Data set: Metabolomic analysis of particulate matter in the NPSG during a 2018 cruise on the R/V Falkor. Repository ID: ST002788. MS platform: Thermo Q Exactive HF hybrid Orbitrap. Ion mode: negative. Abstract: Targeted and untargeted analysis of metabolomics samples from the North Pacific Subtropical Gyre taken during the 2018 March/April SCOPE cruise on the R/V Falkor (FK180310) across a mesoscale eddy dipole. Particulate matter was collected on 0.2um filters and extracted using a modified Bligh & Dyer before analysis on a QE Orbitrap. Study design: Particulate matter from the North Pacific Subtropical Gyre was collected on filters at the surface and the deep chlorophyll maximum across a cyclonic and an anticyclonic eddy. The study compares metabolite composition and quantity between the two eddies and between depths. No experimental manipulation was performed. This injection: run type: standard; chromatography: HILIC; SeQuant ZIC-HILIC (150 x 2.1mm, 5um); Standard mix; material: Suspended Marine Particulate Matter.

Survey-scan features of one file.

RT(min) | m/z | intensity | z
0.93 | 345.888 | 1.7e5 | -
0.93 | 95.979 | 1.6e5 | -
0.93 | 119.024 | 1.4e5 | -
0.93 | 157.086 | 1.2e5 | -
0.93 | 150.030 | 1.1e5 | -
0.95 | 61.017 | 6.3e5 | -
0.95 | 373.188 | 1.5e5 | -
0.95 | 245.140 | 1.3e5 | -
0.96 | 61.115 | 6.4e5 | -
0.96 | 84.008 | 1.1e5 | -
0.98 | 111.055 | 4.6e5 | -
0.98 | 96.008 | 1.7e5 | -
0.98 | 158.072 | 1.2e5 | -
0.99 | 227.333 | 2.2e5 | -
0.99 | 315.145 | 1.9e5 | -
1.03 | 303.145 | 1.2e5 | -
1.03 | 156.942 | 1.2e5 | -
1.06 | 60.974 | 1.8e5 | -
1.07 | 60.978 | 1.2e5 | -
1.09 | 120.056 | 9.2e5 | -
1.09 | 82.029 | 8.2e5 | -
1.09 | 130.040 | 7.7e5 | -
1.09 | 171.067 | 6.9e5 | -
1.09 | 133.051 | 6.1e5 | -
1.09 | 161.046 | 2.0e5 | -
1.09 | 190.073 | 1.9e5 | -
1.09 | 184.062 | 1.9e5 | -
1.09 | 210.078 | 1.8e5 | -
1.09 | 375.203 | 1.5e5 | -
1.09 | 162.078 | 1.5e5 | -
1.09 | 85.998 | 1.4e5 | -
1.09 | 119.024 | 1.4e5 | -
1.09 | 164.046 | 1.2e5 | -
1.09 | 239.140 | 1.1e5 | -
1.10 | 61.002 | 5.5e5 | -
1.10 | 102.055 | 1.2e5 | -
1.12 | 275.150 | 1.3e5 | -
1.17 | 227.129 | 1.6e5 | -
1.17 | 405.213 | 1.2e5 | -
1.18 | 60.967 | 3.7e5 | -
